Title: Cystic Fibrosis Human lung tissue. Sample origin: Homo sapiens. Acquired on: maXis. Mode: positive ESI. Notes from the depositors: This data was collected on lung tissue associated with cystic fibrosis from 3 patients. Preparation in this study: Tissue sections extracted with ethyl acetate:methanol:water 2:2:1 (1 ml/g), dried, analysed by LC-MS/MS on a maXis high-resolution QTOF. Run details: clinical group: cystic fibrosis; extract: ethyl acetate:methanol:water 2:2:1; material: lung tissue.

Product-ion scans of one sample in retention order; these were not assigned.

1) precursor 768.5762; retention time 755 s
184.0721=100.0 339.2878=45.9 313.2710=36.3 146.9795=11.7 340.2914=11.7 766.5811=11.0 629.5577=8.1 760.5881=7.9
713.5117=6.4 314.2769=6.4 756.5416=6.2 459.2489=6.1 185.0763=5.9 575.5058=5.7 752.5261=5.4 186.0772=5.2
194.9984=4.9 714.5003=4.9 135.1191=4.7 576.5029=4.7 625.5482=4.7 764.6028=4.5 441.2358=4.1 766.5457=4.0
630.5262=3.9 433.2344=3.8 361.2798=3.7 577.5127=3.7

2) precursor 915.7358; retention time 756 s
469.3638=100.0 470.3663=46.9 471.3680=10.9 146.9794=9.8 599.4957=8.0 782.5712=7.0 184.0709=4.8 723.4860=3.9
783.5604=3.9

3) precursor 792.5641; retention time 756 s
184.0723=100.0 339.2869=61.8 340.2889=16.5 789.6133=16.3 788.6105=16.2 185.0764=15.1 337.2740=11.2 790.6212=8.0
341.2968=6.9 601.5150=5.2 146.9799=4.6 739.5325=4.0 124.9970=3.9 782.5596=3.7 783.5566=3.6 463.2191=3.2
792.5544=3.2

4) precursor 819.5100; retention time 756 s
184.0734=100.0 463.2137=30.8 819.5063=21.9 146.9795=19.2 816.6524=14.6 627.5399=12.3 808.5602=12.0 464.2087=10.5
185.0740=10.3 761.5807=9.6 752.5002=9.4 194.9992=8.8 809.5739=8.0 109.1017=6.9 341.3027=6.8 760.5746=6.7
816.5364=6.5 365.2994=6.3 753.5196=6.1 339.2874=5.9 629.5281=5.9 810.5789=5.8 625.5197=5.4 806.5799=5.4
465.2099=5.0 646.4803=5.0

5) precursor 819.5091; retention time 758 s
184.0730=100.0 819.5062=28.7 146.9814=21.5 760.5740=15.9 627.5386=15.1 463.2202=13.8 752.5198=13.4 185.0711=12.1
341.3066=10.0 816.5933=9.7 807.5770=9.4 465.2258=8.3 93.0692=8.2 464.2137=7.8 816.7010=7.8 198.9746=7.7
808.5798=7.2 815.6959=7.1 761.5781=6.9 367.3303=6.7 547.4644=6.6 815.6295=6.6 802.5247=6.3 809.5943=6.3
548.4796=6.2 753.5301=6.1 124.9976=5.7 481.2254=5.6

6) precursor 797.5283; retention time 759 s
184.0719=100.0 797.5278=22.0 146.9815=18.7 459.2456=11.4 795.6063=11.2 185.0765=10.7 782.5583=9.7 340.2885=9.2
655.5602=8.4 794.5945=8.4 339.2860=7.9 341.2944=6.5 125.0004=5.6 786.5933=5.6 783.5585=5.0 195.0024=4.5
760.5764=4.5 761.5810=4.3 147.1150=3.5 98.9854=3.3 176.9881=3.3 441.2322=3.1 461.2538=3.1

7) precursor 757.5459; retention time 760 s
184.0730=100.0

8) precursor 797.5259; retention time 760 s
184.0724=100.0 797.5284=17.7 339.2889=14.8 146.9812=14.5 185.0763=13.7 459.2461=9.0 794.6044=9.0 195.0020=8.3
655.5567=7.1 340.2936=6.9 795.6092=6.0 341.2943=5.8 782.5619=5.6 761.5790=5.4 795.5182=4.7 723.4935=4.3
784.5609=4.0 656.5644=3.8 760.5785=3.6 461.2611=3.2

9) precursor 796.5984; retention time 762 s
184.0724=100.0 339.2874=23.0 796.5911=22.4 794.6012=18.7 459.2466=15.6 340.2908=14.0 782.5577=13.8 760.5627=9.3
783.5688=8.8 786.5858=8.8 146.9813=8.3 655.5645=8.2 739.5127=5.9 726.4975=5.3 341.2949=5.0 457.2244=5.0
185.0734=4.9 460.2375=4.8 461.2661=4.7 723.5013=4.7 625.5104=4.6 195.0037=4.6 769.4595=4.3 793.4771=4.3
603.5328=4.2 758.5407=4.2 793.5618=4.0 656.5633=3.9

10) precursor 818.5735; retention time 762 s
184.0723=100.0 818.5828=16.9 627.5248=16.9 815.6246=15.0 815.6763=14.6 146.9795=12.2 816.6379=11.6 752.5126=11.3
806.5591=11.0 816.5970=10.9 808.5773=10.4 814.6767=10.1 185.0749=9.7 629.5385=9.7 164.0027=9.3 339.2881=9.3
628.5396=8.5 816.7112=7.1 645.4839=7.1 461.1927=7.0 760.5826=6.8 463.2147=6.4 646.4876=5.6 677.5382=5.6
802.5139=5.4 783.5662=5.3 757.5267=5.3 341.3000=5.2

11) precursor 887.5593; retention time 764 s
283.0187=100.0 146.9807=45.0 184.0730=43.4 603.5284=21.7 819.5106=17.9 885.5439=16.9 627.5350=14.5 547.4681=13.5
569.4528=13.2 570.4604=10.1 820.4979=9.8 463.2181=9.6 465.2335=9.2 411.3167=8.8 752.5173=8.8 604.5338=8.5
284.0185=8.1 548.4652=7.5 461.2050=7.3 341.3029=6.7 599.4917=6.7 464.2194=6.1 164.9910=5.6 267.2655=5.6
571.4588=5.5 123.1155=5.3 782.5569=5.3 808.5783=5.3

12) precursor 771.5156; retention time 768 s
184.0737=100.0 771.5157=68.9 195.0033=52.1 578.5211=31.5 579.5240=20.2 577.5183=18.1 185.0761=12.7 768.5807=10.7
146.9798=9.5 580.5270=6.4 95.0860=5.6 769.5576=5.5 629.5524=5.4 198.9743=4.7 176.9929=4.5 599.4974=4.3
124.9988=4.1 769.5903=4.0 165.1676=3.5 266.2591=3.5 340.2896=3.4 760.5859=3.3 167.9812=3.2 734.5709=3.0

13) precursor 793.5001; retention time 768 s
184.0734=100.0 793.4974=31.6 790.6268=28.8 198.9752=22.8 789.6246=21.4 185.0756=15.8 339.2885=15.3 146.9815=11.8
186.0777=10.7 603.5391=8.5 790.5489=8.1 791.6274=7.4 655.5716=7.2 340.2950=6.4 791.5541=5.9 341.3025=5.9
780.5496=5.7 124.9966=5.4 650.5195=5.4 155.0190=5.2 602.5195=5.1 649.5159=5.0 337.2697=5.0 599.4985=4.9
463.2176=4.8 489.2580=4.8 515.2869=4.7 537.2604=4.5

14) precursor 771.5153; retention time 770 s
184.0740=100.0 771.5158=70.7 195.0025=53.0 578.5206=27.5 579.5215=10.5 577.5142=10.4 176.9922=6.9 185.0759=5.6
265.2527=5.2 768.5734=5.2 146.9794=4.9 124.9969=4.6 580.5295=4.2 756.5475=4.1 340.2871=4.1 239.2374=4.0
599.5065=4.0 339.2882=3.9 752.5252=3.3 769.5621=3.1

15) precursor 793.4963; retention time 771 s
184.0728=100.0 793.4944=42.2 198.9740=33.5 789.6177=30.2 649.5177=18.7 790.6205=17.6 790.5365=17.5 603.5314=14.6
185.0771=11.8 339.2903=10.9 604.5409=10.5 650.5193=9.9 146.9817=9.4 782.5722=8.3 186.0790=6.8 791.6262=6.1
124.9986=5.9 216.9844=5.9 602.5156=5.7 655.5541=5.5 199.9763=5.1 783.5836=4.8 778.5444=4.7 95.0862=4.5
158.1039=4.5 194.9985=4.5 752.5050=4.3 135.1148=4.3

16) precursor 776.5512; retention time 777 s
184.0735=100.0 773.6306=11.3 774.6374=10.7 772.5209=8.6 185.0770=8.6 146.9813=7.5 772.6251=6.9 195.0021=6.9
773.5198=6.8 124.9988=5.5 387.2887=4.9 595.4695=4.5 776.5446=3.8 774.5308=3.6 573.4749=3.5 601.4958=3.1
327.3026=3.0

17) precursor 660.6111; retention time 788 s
121.0133=100.0 137.0087=60.2 153.0027=27.5 171.0152=18.6 391.3053=15.6 184.0735=12.5 122.0145=10.8 138.0100=9.0
643.5912=8.4 392.3026=7.7 373.2960=6.8 139.0036=6.2 155.0198=6.2 123.0078=6.1 107.0851=5.3 264.2675=4.9
644.5969=4.9 118.9968=4.4 154.0041=4.3 645.5731=4.3 189.0741=3.9 523.4721=3.8 123.1150=3.8 374.2922=3.7
121.0974=3.6 625.5494=3.6

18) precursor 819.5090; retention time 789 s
184.0729=100.0 819.5128=23.1 198.9719=22.5 185.0739=12.5 146.9804=11.5 629.5397=8.5 815.6401=7.8 654.6259=7.8
537.2626=7.6 627.5270=7.6 463.2325=7.4 815.7004=7.3 628.5417=6.9 808.5706=6.8 760.5863=5.8 327.2202=5.5
645.4957=5.5 761.5916=5.4 603.5380=5.1 816.6169=5.1 809.5558=5.0 817.7022=5.0 752.5155=4.7

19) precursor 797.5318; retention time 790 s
184.0734=100.0 195.0022=37.5 797.5256=25.1 146.9815=19.9 795.6084=15.4 794.5999=11.0 185.0763=10.8 604.5409=10.8
655.5648=10.1 605.5429=8.1 782.5650=7.1 339.2882=7.0 794.4935=6.1 341.3076=5.9 124.9968=5.6 783.5723=5.5
340.2943=5.3 603.5347=5.2 656.5755=4.8 186.0774=4.2 793.5032=3.8 625.5186=3.7 265.2532=3.6 198.9746=3.6
196.0039=3.5 784.5764=3.5 606.5300=3.4 578.5251=3.3

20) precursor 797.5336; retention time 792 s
184.0736=100.0 195.0026=26.0 797.5357=16.1 604.5380=13.3 603.5322=11.5 786.6027=10.8 146.9815=9.3 795.6052=8.9
794.6129=8.4 655.5665=7.3 787.5980=7.1 265.2552=6.8 605.5500=6.3 185.0758=5.9 782.5753=5.9 198.9721=5.9
788.6044=5.5 794.4904=5.4 341.3050=5.3 489.2532=4.0 760.5850=4.0 109.1052=3.8 793.5029=3.8 726.5651=3.5
176.9922=3.3

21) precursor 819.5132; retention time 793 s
184.0723=100.0 185.0754=22.4 198.9728=22.1 819.5123=19.5 125.0005=15.8 146.9837=14.0 815.6334=12.9 816.6317=11.9
817.6549=11.6 760.5861=10.1 816.5942=8.1 186.0714=8.0 782.5540=5.7 808.5920=5.5 195.0029=5.4 809.5894=5.3
761.5772=5.2

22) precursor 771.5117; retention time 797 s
184.0737=100.0 195.0023=50.8 120.9660=16.0 771.5073=14.0 164.0082=12.3 279.2667=10.9 629.4838=7.4 577.5159=6.5
487.2231=6.3 146.9812=5.5 135.1163=5.4 185.0756=4.4 385.2710=4.4 119.0857=4.3 417.2413=3.8 107.0846=3.8
109.1020=3.7 630.4980=3.4 578.5197=3.4 727.4630=3.3 768.5621=3.3 341.3004=3.2

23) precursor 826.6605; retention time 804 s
184.0735=100.0 824.5936=19.3 645.4946=11.3 824.6509=11.2 826.6486=10.0 104.1055=9.6 185.0745=8.5 823.6298=7.7
146.9833=7.4 337.2669=6.7 824.5308=6.3 625.5204=5.1

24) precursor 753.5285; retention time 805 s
184.0724=100.0 749.5288=10.5 750.5369=9.4 753.5246=7.8 751.5455=7.6 573.4721=6.8 385.2698=6.2 386.2760=6.2
365.2591=5.8 569.4529=5.6 613.5515=5.5 125.0016=5.1 697.4739=5.1 146.9819=4.5 749.6115=4.4 121.1040=4.2
387.2891=4.0 577.5189=3.4 704.5385=3.4 565.5148=3.2 726.5498=3.2 364.2583=3.1 609.5218=3.1 552.4897=3.1
666.4597=3.1

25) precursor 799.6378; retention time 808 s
184.0733=100.0 797.5243=17.6 796.6187=9.2 185.0751=8.8 796.5181=8.1 797.5891=8.1 124.9993=8.0 795.6047=6.6
799.6335=6.1 195.0033=6.0 146.9827=5.9 462.2724=5.9 339.2913=5.9 786.5996=4.9 461.2576=4.6 603.5402=4.4
789.6123=4.3 342.3008=4.1 655.5674=3.3 788.6310=3.2

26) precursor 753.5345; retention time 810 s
184.0726=100.0 146.9817=11.4 124.9989=9.5 753.5239=8.5 725.5643=8.3 386.2761=7.3 749.5382=5.8 750.5316=5.0
185.0750=4.9 609.5096=4.2 385.2737=3.9 307.3035=3.4 393.3127=3.3 266.2881=3.1

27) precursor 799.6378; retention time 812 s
184.0724=100.0 796.5385=22.8 797.5206=17.4 796.6253=15.5 146.9797=14.4 786.5986=13.8 797.6037=12.9 796.5031=10.7
796.6030=10.4 164.0111=10.4 195.0013=8.7 461.2646=8.5 185.0766=8.1 795.5923=7.8 125.0021=7.5 799.6392=7.5
655.5640=7.3 787.6096=6.9 339.2849=5.9 790.5502=5.5 603.5201=5.4 788.6194=4.8 791.5323=4.5 625.5278=4.3
604.5422=4.2

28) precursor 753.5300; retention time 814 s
184.0733=100.0 750.5412=10.8 146.9827=10.7 365.2652=7.2 753.5216=6.5 386.2767=5.7 337.2749=5.4 573.5047=5.3
385.2778=4.3 185.0760=4.0 725.5557=3.9 613.5385=3.8 125.0012=3.4 569.4682=3.3 697.4979=3.3 751.5306=3.3

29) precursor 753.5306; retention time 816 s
184.0732=100.0 749.5280=11.2 726.5660=9.5 725.5694=8.0 146.9832=7.2 185.0749=7.2 753.5244=6.7 386.2783=6.5
704.5049=6.5 750.5251=6.4 751.5419=5.4 363.2854=5.2 565.5148=5.2 666.5041=5.0 703.5835=4.7 569.4443=4.6
337.2802=4.4 392.2874=4.4 551.5000=4.4 364.2606=4.3

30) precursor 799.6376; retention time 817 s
184.0731=100.0 797.5306=13.8 146.9820=11.9 786.6003=10.1 796.6166=9.9 195.0001=9.3 797.6200=7.8 459.2535=6.3
185.0769=6.2 799.6323=5.6 787.5999=5.6 789.6577=5.3 782.5784=5.2 795.6014=5.2 95.0840=4.9 164.0053=4.9
788.6143=4.7 342.3108=4.6 784.5032=4.6 789.5981=4.6 796.5400=4.6 461.2659=4.4 186.0756=4.4 340.2962=4.3
796.5059=4.3 783.5585=4.0 749.5015=3.8

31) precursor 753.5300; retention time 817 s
184.0737=100.0 146.9810=18.7 124.9991=9.5 551.5002=5.9 753.5188=5.9 749.5261=5.5 441.2384=5.0 185.0741=4.9
542.4935=4.6 750.5405=4.6 364.2558=4.5 613.5536=4.4 751.5513=4.2 337.2692=3.9 279.2643=3.9 571.4653=3.9
726.5700=3.6 365.2499=3.5 610.5247=3.5

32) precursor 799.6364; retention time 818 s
184.0718=100.0 146.9834=19.1 796.6188=12.7 185.0759=11.4 797.6089=10.0 797.5363=9.7 786.5988=8.0 799.6369=8.0
195.0047=7.4 789.6216=7.1 603.5342=6.7 788.6158=5.6 459.2480=5.4 656.5699=5.4 795.5967=5.4 784.5709=5.2
787.5988=5.2 339.2862=5.2 124.9976=5.1 186.0761=5.0 167.9795=5.0 790.5218=4.7 341.3041=4.3

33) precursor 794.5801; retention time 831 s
184.0734=100.0 794.5847=33.3 146.9804=14.3 185.0774=10.4 339.2910=8.0 542.4924=7.6 791.5799=6.1 782.5731=6.0
792.5270=5.8 790.5695=5.7 603.5359=5.2 783.5858=4.7 725.5533=4.2 125.0011=4.1 651.5312=4.0 726.5559=3.7
621.4835=3.4 652.5464=3.3 599.5253=3.3 164.0090=3.2 341.3001=3.2 792.5750=3.2 109.1019=3.1 727.5402=3.1

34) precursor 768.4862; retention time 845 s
184.0715=100.0 768.4843=57.8 625.5123=34.4 766.5361=26.3 167.9769=14.4 725.5511=14.1 626.5112=13.6 146.9812=10.6
764.5152=10.0 339.2876=9.4 578.5173=8.8 765.5138=8.4 124.9366=8.1 120.9660=8.1 185.0743=6.9 164.0067=6.7
185.9865=6.5 725.4380=6.0 627.5242=5.9 726.5510=5.8 577.5142=5.7 542.4816=5.4 730.5413=4.8 666.4670=4.3
226.0196=4.3 330.2803=4.2 109.0998=4.2 161.1223=4.1

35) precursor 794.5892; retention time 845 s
184.0720=100.0 782.5612=15.3 146.9787=9.2 783.5656=7.6 792.5787=7.2 185.0747=6.7 725.5519=5.7 621.4786=5.0
794.5870=4.9 622.4861=4.1 542.4872=3.5 784.5643=3.0

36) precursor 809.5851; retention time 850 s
184.0733=100.0 806.5618=22.9 146.9809=18.5 805.5518=17.4 809.5854=12.6 207.9973=10.5 807.5707=8.4 625.5141=7.2
185.0758=5.6 125.0004=4.6 622.4865=4.3 804.5540=4.0 626.5157=3.3 627.5273=3.0 623.5042=3.0

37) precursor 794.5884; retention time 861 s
184.0722=100.0 605.5475=43.6 606.5505=37.2 725.5573=24.5 542.4868=18.4 782.5594=15.9 726.5501=15.4 607.5560=14.4
792.5820=13.6 146.9789=11.6 791.5806=10.9 667.4747=9.8 543.4954=9.6 185.0767=9.3 666.4727=8.1 790.5643=7.8
265.2480=7.8 147.9866=7.2 655.5734=6.7 341.3060=6.5 111.1184=6.1 608.5381=6.0 109.0997=5.9 621.4855=5.6
651.5600=5.5

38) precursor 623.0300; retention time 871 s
623.0283=100.0 540.0117=66.7 475.9946=57.6 351.9577=43.6 413.9637=41.7 393.9690=37.1 477.9872=36.7 331.9521=33.7
416.9724=32.6 558.0144=32.6 455.9830=30.7

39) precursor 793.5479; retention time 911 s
184.0722=100.0 185.0780=25.6 605.5482=24.0 606.5486=22.5 790.5710=20.8 789.6169=14.8 782.5722=13.9 793.5485=11.2
791.5716=10.9 607.5621=10.4 725.5528=10.2 341.3035=9.7 186.0783=9.5 621.4948=7.8 726.5453=7.4 745.4960=7.3
783.5628=6.5 125.0019=5.9 666.4858=5.6 655.5590=5.2

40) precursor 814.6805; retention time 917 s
184.0727=100.0 812.6158=18.9 185.0790=13.6 812.5436=12.1 814.6870=9.9 124.9977=8.6 186.0785=6.8 146.9825=6.6
810.6003=5.7 629.5444=5.0 811.5959=5.0 208.0004=4.4 625.5162=3.9 805.5268=3.8

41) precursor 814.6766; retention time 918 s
184.0732=100.0 812.6091=10.5 185.0763=10.1 811.6086=8.9 146.9793=6.3 814.6849=6.1 207.9961=5.4 125.0003=4.9
605.5529=3.2 629.5302=3.1 753.4872=3.1

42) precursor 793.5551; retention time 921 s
184.0731=100.0 782.5684=22.8 783.5671=13.9 791.5798=12.4 790.5651=10.8 789.6179=9.9 605.5444=9.8 185.0764=9.1
606.5544=7.8 146.9810=6.5 621.4915=6.4 784.5713=4.8 745.4741=4.8 786.6044=4.2 725.5571=4.1 186.0807=3.5
124.9965=3.5 666.4762=3.1 746.4743=3.0

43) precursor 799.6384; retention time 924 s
184.0725=100.0 146.9805=22.2 621.4767=14.3 796.6136=11.3 797.6155=11.2 124.9970=10.2 782.5774=8.4 185.0760=7.2
599.5077=5.6 161.1278=5.3 542.5040=5.0 745.4709=4.2 788.6000=4.1 787.6129=4.0

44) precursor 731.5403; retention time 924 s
184.0735=100.0 731.5386=7.5 185.0771=6.5 124.9975=4.2

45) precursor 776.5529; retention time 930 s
184.0725=100.0 773.5055=10.7 146.9785=9.6 776.5549=9.1 773.6241=9.1 387.2825=8.9 124.9983=7.8 774.6307=7.8
185.0720=7.1 635.5406=6.3 752.5052=5.8 774.5302=5.8 390.2781=5.3 595.4769=4.8 725.5478=4.0

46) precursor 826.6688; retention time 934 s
184.0732=100.0 146.9814=20.8 647.4971=11.4 625.5167=5.9 185.0733=5.4 124.9976=4.3 645.4802=4.2 826.6573=4.1
186.0777=3.7 648.4958=3.4 824.6362=3.1

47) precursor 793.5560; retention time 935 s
184.0738=100.0 782.5675=17.1 185.0767=9.2 783.5765=8.8 790.5959=7.6 621.4880=7.3 789.6157=7.0 791.5848=5.2
605.5475=4.9 745.4798=4.4 622.4908=3.8 746.4890=3.8 146.9818=3.7 666.4814=3.0

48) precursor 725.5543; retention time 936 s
725.5568=100.0 361.2768=54.3 542.4906=43.6 364.2617=24.2 146.9809=24.1 666.4863=17.9 184.0752=13.8 543.4901=13.8
362.2789=13.0 583.5135=12.6 484.2831=11.9 365.2619=7.7 131.0852=7.6 584.5195=6.9 667.4835=6.4 586.5095=6.2
585.5195=5.8 366.2654=5.0 330.2881=4.9

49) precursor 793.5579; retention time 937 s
184.0741=100.0 782.5729=15.1 185.0764=11.3 783.5737=9.1 621.4866=8.5 791.5823=7.8 790.6155=7.5 789.6219=6.4
605.5486=5.4 606.5495=4.8 622.4833=4.6 784.5726=4.6 745.4880=3.7 786.6010=3.6 146.9820=3.1

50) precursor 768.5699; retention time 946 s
184.0728=100.0 768.5737=15.5 146.9827=14.4 627.5266=9.8 766.5663=9.7 725.5564=8.4 626.5194=7.9 706.5407=7.6
625.5173=7.2 728.5139=7.1 764.5987=7.0 726.5641=6.9 542.4875=6.7 703.5596=5.7 185.0735=5.4 754.5330=5.2
765.5444=4.8 621.4842=4.6 729.5216=4.3 623.5336=3.8 707.5416=3.8 756.5373=3.8 184.1169=3.4 545.4368=3.3
628.5493=3.1

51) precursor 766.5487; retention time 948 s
184.0727=100.0 728.5178=11.0 725.5435=10.6 763.5981=9.0 732.5471=8.4 625.5206=8.1 762.5950=7.9 542.4947=7.5
706.5352=6.9 146.9830=6.8 764.5359=6.8 626.5189=5.7 627.5357=5.6 186.0777=5.5 185.0784=4.6 707.5270=4.6
764.5781=4.5 754.5336=4.4 726.5461=4.0 729.5181=3.9 577.5179=3.8 703.5896=3.7 124.9974=3.7 727.5617=3.3
745.4647=3.2
